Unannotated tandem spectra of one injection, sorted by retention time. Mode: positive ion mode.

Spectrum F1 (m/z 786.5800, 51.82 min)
m=184.033 i=9999
m=743.522 i=9281
m=645.541 i=8676
m=185.037 i=3899
m=186.041 i=3884
m=186.977 i=1191
m=727.537 i=979
m=663.556 i=646

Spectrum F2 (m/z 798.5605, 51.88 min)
m=780.563 i=9999
m=183.985 i=8837
m=738.540 i=2683
m=739.558 i=2529
m=615.573 i=625
m=478.335 i=593
m=496.349 i=495
m=614.546 i=493
m=781.492 i=431
m=414.251 i=419

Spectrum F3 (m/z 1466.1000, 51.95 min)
m=733.606 i=9999
m=732.618 i=6484
m=734.591 i=5712
m=747.626 i=1556
m=746.623 i=970
m=748.721 i=965
m=916.658 i=726
m=1407.209 i=604
m=917.698 i=493

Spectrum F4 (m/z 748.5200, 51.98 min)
m=388.261 i=9999
m=184.044 i=4445
m=730.574 i=3166
m=361.300 i=2400
m=689.554 i=790
m=388.878 i=738
m=688.537 i=568
m=607.577 i=439

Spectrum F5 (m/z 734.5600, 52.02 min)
m=184.018 i=9999
m=185.018 i=2439
m=186.004 i=1230

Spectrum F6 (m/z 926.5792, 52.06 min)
m=908.597 i=9999
m=867.753 i=5678
m=890.613 i=5595
m=866.715 i=2915
m=882.582 i=2556
m=586.255 i=2250
m=666.738 i=2053
m=545.352 i=1853
m=606.764 i=1797
m=804.372 i=1730

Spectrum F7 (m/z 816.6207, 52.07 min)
m=675.577 i=9999
m=631.605 i=4711
m=758.622 i=1913
m=184.001 i=1555
m=798.594 i=1032
m=630.620 i=541

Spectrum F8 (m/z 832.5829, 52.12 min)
m=183.994 i=9999
m=772.560 i=3481
m=773.621 i=1349
m=647.521 i=931
m=814.601 i=863
m=355.030 i=763
m=648.530 i=524

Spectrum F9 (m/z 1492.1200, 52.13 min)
m=759.611 i=9999
m=733.589 i=8686
m=760.591 i=6562
m=758.619 i=5927
m=732.600 i=5800
m=734.601 i=5175
m=747.616 i=1343
m=773.637 i=1294
m=1433.125 i=973
m=774.625 i=943

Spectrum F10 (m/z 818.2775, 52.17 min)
m=503.098 i=9999
m=741.166 i=4797
m=429.083 i=4733
m=281.024 i=3418
m=755.252 i=3064
m=445.099 i=2593
m=355.038 i=2514
m=371.082 i=2245
m=676.610 i=2199
m=677.670 i=1699

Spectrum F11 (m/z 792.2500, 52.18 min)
m=650.535 i=9999
m=651.534 i=6855
m=743.088 i=3464
m=505.142 i=1886
m=649.603 i=1323
m=757.198 i=1234
m=504.078 i=798
m=503.102 i=704
m=431.064 i=646
m=447.160 i=521

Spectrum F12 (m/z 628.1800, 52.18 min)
m=237.080 i=9999
m=239.076 i=4209
m=238.080 i=2859

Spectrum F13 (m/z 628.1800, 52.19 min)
m=237.054 i=9999
m=239.069 i=5829
m=238.022 i=3703
m=313.163 i=1544
m=311.096 i=1243
m=312.161 i=727
m=611.211 i=708
m=579.206 i=465
m=342.422 i=418

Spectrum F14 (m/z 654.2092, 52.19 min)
m=183.981 i=9999
m=636.383 i=4221
m=594.427 i=2771
m=608.283 i=1772
m=635.492 i=1761
m=237.076 i=1274
m=185.020 i=1146
m=513.455 i=1133
m=341.302 i=1006
m=637.309 i=971

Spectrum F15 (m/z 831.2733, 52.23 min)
m=184.073 i=9999
m=647.499 i=5507
m=146.982 i=5151
m=648.504 i=3159
m=625.516 i=1204
m=771.493 i=790
m=339.288 i=533
m=185.077 i=411
m=626.524 i=402

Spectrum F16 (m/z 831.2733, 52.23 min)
m=771.550 i=9999
m=772.547 i=4870
m=812.591 i=1622
m=647.551 i=1277
m=184.024 i=1047
m=813.578 i=999
m=648.627 i=700

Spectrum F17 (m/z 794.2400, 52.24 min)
m=184.073 i=9999
m=357.066 i=1605
m=185.077 i=1033
m=237.078 i=1016
m=343.016 i=807
m=361.026 i=700
m=287.008 i=669
m=239.075 i=657
m=238.079 i=546
m=358.062 i=527

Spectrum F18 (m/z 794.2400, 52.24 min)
m=745.064 i=9999
m=759.184 i=3366
m=507.143 i=3098
m=505.177 i=2695
m=506.128 i=2057
m=431.062 i=1705
m=447.139 i=1078
m=652.634 i=1037
m=433.079 i=1007
m=432.086 i=1005

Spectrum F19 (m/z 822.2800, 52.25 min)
m=804.551 i=9999
m=183.978 i=4895
m=803.564 i=3098
m=762.560 i=2033
m=664.560 i=992
m=786.629 i=955
m=678.490 i=939
m=648.515 i=803
m=736.463 i=773
m=638.555 i=771

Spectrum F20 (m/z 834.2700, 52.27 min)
m=184.049 i=9999
m=649.576 i=2495
m=774.654 i=1776
m=185.049 i=1257
m=627.574 i=1186
m=747.656 i=970
m=207.061 i=951
m=816.777 i=892
m=815.834 i=701
m=773.620 i=637

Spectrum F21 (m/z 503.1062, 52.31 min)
m=149.045 i=9999
m=299.062 i=7861
m=281.051 i=6113
m=344.976 i=4653
m=167.055 i=2121
m=221.084 i=1922
m=359.029 i=1482
m=415.037 i=1467
m=326.966 i=1315
m=341.018 i=997

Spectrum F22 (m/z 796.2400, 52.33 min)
m=184.073 i=9999
m=198.089 i=772
m=613.486 i=763
m=162.956 i=511

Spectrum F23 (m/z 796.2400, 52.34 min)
m=747.164 i=9999
m=737.556 i=6987
m=507.137 i=3826
m=761.212 i=3556
m=508.095 i=1957
m=778.539 i=1876
m=184.062 i=1748
m=509.141 i=1633
m=506.176 i=1464
m=433.143 i=1246

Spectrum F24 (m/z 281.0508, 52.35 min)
m=221.107 i=9999
m=263.256 i=2705
m=245.226 i=992
m=265.139 i=682
m=221.887 i=533
m=235.238 i=502
m=223.074 i=496

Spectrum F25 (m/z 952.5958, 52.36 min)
m=934.560 i=9999
m=936.261 i=7121
m=892.684 i=5439
m=550.348 i=4693
m=817.617 i=4546
m=628.700 i=4496
m=353.104 i=4363
m=893.953 i=3983
m=908.828 i=3267
m=758.747 i=3135

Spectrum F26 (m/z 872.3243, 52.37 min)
m=854.577 i=9999
m=812.710 i=5844
m=811.571 i=4536
m=183.972 i=3667
m=813.567 i=3567
m=687.677 i=2289
m=853.700 i=1814
m=615.335 i=1344
m=502.440 i=1246
m=855.469 i=1008

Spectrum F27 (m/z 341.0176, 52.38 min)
m=341.018 i=9999
m=324.987 i=3801

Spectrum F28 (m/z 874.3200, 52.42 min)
m=300.014 i=9999
m=184.073 i=9604
m=502.329 i=4465
m=100.112 i=2773
m=478.330 i=2617
m=185.075 i=896
m=575.496 i=788
m=319.004 i=657
m=166.001 i=621
m=294.924 i=572

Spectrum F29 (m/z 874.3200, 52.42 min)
m=478.478 i=9999
m=502.370 i=9901
m=856.651 i=6337
m=814.684 i=6269
m=558.344 i=5497
m=300.047 i=4218
m=689.722 i=2907
m=184.025 i=2005
m=855.706 i=1722
m=815.460 i=1470

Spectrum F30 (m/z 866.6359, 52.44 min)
m=681.631 i=9999
m=848.640 i=1863
m=808.701 i=1506
m=781.699 i=843
m=784.565 i=762
m=807.081 i=743
m=807.911 i=655
m=650.492 i=591
m=725.348 i=469

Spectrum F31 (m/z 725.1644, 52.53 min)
m=666.581 i=9999
m=388.304 i=8832
m=584.594 i=7826
m=389.289 i=5185
m=707.691 i=2942
m=680.595 i=1745
m=338.292 i=1643
m=583.597 i=1532
m=706.575 i=1521
m=364.329 i=1477

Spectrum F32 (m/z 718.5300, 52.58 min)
m=577.534 i=9999
m=576.663 i=1435
m=183.976 i=1052
m=575.583 i=943
m=549.522 i=583

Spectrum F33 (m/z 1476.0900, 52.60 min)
m=718.631 i=9999
m=758.672 i=9906
m=759.671 i=7660
m=942.682 i=7280
m=941.596 i=5517
m=717.781 i=2995
m=1417.044 i=2027
m=770.616 i=1844
m=1458.192 i=1727
m=760.609 i=1528

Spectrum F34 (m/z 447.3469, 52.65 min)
m=289.078 i=9999
m=141.078 i=6835
m=307.165 i=3139
m=99.093 i=1534
m=148.966 i=526
m=431.144 i=435

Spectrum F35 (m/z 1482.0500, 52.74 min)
m=759.636 i=9999
m=762.620 i=7763
m=760.727 i=6357
m=722.698 i=6225
m=723.698 i=5571
m=721.658 i=5537
m=720.672 i=5278
m=761.661 i=4807
m=735.704 i=4011
m=774.250 i=2915

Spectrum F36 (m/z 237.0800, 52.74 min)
m=116.968 i=9999
m=195.036 i=3940
m=237.080 i=3637
m=134.979 i=849
m=223.064 i=781

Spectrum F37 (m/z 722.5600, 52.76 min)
m=184.073 i=9999
m=185.077 i=2438
m=186.078 i=1108

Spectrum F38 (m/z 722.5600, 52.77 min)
m=184.027 i=9999
m=362.245 i=6332
m=598.533 i=3654
m=185.013 i=2785
m=364.230 i=2561
m=185.992 i=1378
m=704.535 i=1352
m=359.244 i=787
m=361.285 i=469

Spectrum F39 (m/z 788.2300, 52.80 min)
m=745.529 i=9999
m=647.556 i=9945
m=603.584 i=2020
m=184.000 i=1154
m=371.105 i=767
m=355.028 i=635
m=665.503 i=633

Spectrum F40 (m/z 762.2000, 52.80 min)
m=184.073 i=9999
m=185.077 i=3137
m=186.078 i=2250
m=621.485 i=888

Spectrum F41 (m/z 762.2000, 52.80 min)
m=183.988 i=9999
m=184.992 i=3691
m=185.975 i=2944
m=719.480 i=2756
m=621.526 i=2666
m=371.052 i=2162
m=373.065 i=2160
m=357.047 i=1987
m=355.039 i=1843
m=372.039 i=1133

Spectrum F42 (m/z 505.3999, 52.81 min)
m=282.971 i=9999
m=487.462 i=8993
m=460.337 i=8969
m=281.103 i=6982
m=489.042 i=5488
m=488.397 i=4345
m=417.072 i=3559
m=282.071 i=3276
m=183.993 i=3091
m=445.267 i=2507

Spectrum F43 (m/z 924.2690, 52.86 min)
m=889.156 i=9999
m=429.157 i=4253
m=355.175 i=2438
m=445.237 i=1348
m=371.203 i=1005
m=341.221 i=788
m=519.307 i=506
m=651.074 i=459

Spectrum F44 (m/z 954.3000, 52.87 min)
m=429.106 i=9999
m=891.145 i=8280
m=355.035 i=7485
m=281.033 i=4594
m=356.077 i=4187
m=431.113 i=3667
m=357.090 i=3664
m=340.968 i=3139
m=430.150 i=3069
m=447.185 i=2951

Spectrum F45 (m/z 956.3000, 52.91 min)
m=893.212 i=9999
m=431.123 i=8383
m=432.122 i=5400
m=892.531 i=5107
m=355.117 i=3425
m=357.138 i=2956
m=433.177 i=2937
m=356.159 i=2881
m=429.203 i=2719
m=343.137 i=1940

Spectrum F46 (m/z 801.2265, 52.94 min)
m=184.032 i=9999
m=782.676 i=6528
m=659.678 i=5463
m=783.668 i=5053
m=742.655 i=4709
m=741.576 i=3774
m=660.684 i=3730
m=630.670 i=2644
m=629.605 i=1919
m=743.799 i=1686

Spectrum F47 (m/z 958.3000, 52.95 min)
m=895.178 i=9999
m=433.143 i=4643
m=432.107 i=4526
m=431.186 i=3698
m=435.147 i=3632
m=357.138 i=2539
m=358.148 i=2416
m=505.154 i=2092
m=373.219 i=2025
m=449.319 i=1905

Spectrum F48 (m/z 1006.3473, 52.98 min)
m=988.429 i=9999
m=970.708 i=2973
m=962.382 i=2680
m=672.351 i=1767
m=940.534 i=1756
m=989.689 i=1744
m=889.496 i=1496
m=974.773 i=1481
m=742.689 i=1440
m=971.527 i=1438

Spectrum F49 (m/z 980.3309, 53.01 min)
m=429.115 i=9999
m=962.684 i=9330
m=503.184 i=5541
m=355.055 i=3916
m=961.773 i=3886
m=944.474 i=3718
m=622.888 i=3381
m=681.649 i=3222
m=504.449 i=3032
m=963.780 i=2624

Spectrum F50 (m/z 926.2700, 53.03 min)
m=891.235 i=9999
m=431.177 i=1189
m=892.132 i=1068
m=429.207 i=1036
m=357.242 i=877
m=356.051 i=832
m=430.073 i=769
m=653.101 i=760
m=579.151 i=605
m=281.240 i=568

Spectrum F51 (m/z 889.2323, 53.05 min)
m=807.581 i=9999
m=829.515 i=4526
m=871.663 i=3684
m=629.680 i=3313
m=429.200 i=3154
m=704.713 i=3120
m=806.766 i=3015
m=703.739 i=2976
m=804.642 i=2907
m=870.642 i=2010

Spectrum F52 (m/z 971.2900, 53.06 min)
m=955.059 i=9999
m=749.115 i=6552
m=843.645 i=6243
m=953.462 i=5091
m=598.376 i=3692
m=884.542 i=3365
m=956.241 i=2825
m=925.229 i=2818
m=913.417 i=2660
m=453.080 i=2350

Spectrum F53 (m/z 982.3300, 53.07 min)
m=964.885 i=9999
m=964.036 i=5384
m=325.121 i=3426
m=356.954 i=2847
m=922.339 i=2295
m=371.149 i=2266
m=817.707 i=2250
m=635.269 i=2207
m=355.101 i=2157
m=473.058 i=2112

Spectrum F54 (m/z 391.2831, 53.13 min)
m=279.118 i=9999
m=148.950 i=8603
m=113.078 i=3120
m=167.010 i=2132
m=261.140 i=1794
m=373.347 i=634

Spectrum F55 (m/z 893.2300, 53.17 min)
m=874.646 i=9999
m=708.615 i=6777
m=875.659 i=6713
m=532.424 i=3571
m=605.554 i=3086
m=835.807 i=2763
m=808.740 i=2541
m=807.736 i=2527
m=584.503 i=2325
m=832.641 i=2307

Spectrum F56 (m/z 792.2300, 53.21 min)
m=184.023 i=9999
m=651.587 i=5346
m=650.569 i=2337
m=185.004 i=1566
m=551.386 i=1043
m=606.603 i=523
m=550.355 i=440

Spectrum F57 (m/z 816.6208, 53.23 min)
m=675.615 i=9999
m=631.607 i=8119
m=183.992 i=2027
m=798.642 i=1861
m=758.633 i=1189
m=579.122 i=616
m=630.634 i=524
m=773.555 i=448
m=798.024 i=419

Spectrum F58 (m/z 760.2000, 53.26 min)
m=183.990 i=9999
m=184.991 i=1813
m=371.042 i=1067
m=355.030 i=945

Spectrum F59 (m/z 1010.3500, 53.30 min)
m=992.792 i=9999
m=784.906 i=7118
m=864.629 i=5285
m=786.395 i=5172
m=456.088 i=4532
m=709.607 i=4411
m=951.470 i=4252
m=565.539 i=3985
m=802.421 i=3934
m=639.143 i=3639

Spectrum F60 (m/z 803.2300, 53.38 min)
m=785.520 i=9999
m=784.673 i=8632
m=183.959 i=7846
m=744.523 i=5463
m=743.579 i=4389
m=661.519 i=2654
m=638.038 i=2536
m=759.519 i=1835
m=662.614 i=1444
m=564.201 i=1399

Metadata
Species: Mus musculus
Instrument: LTQ Orbitrap Velos
Time: 4 days
Method: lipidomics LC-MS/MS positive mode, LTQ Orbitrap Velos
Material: lung
Treatment: mock infection (PBS)
Project: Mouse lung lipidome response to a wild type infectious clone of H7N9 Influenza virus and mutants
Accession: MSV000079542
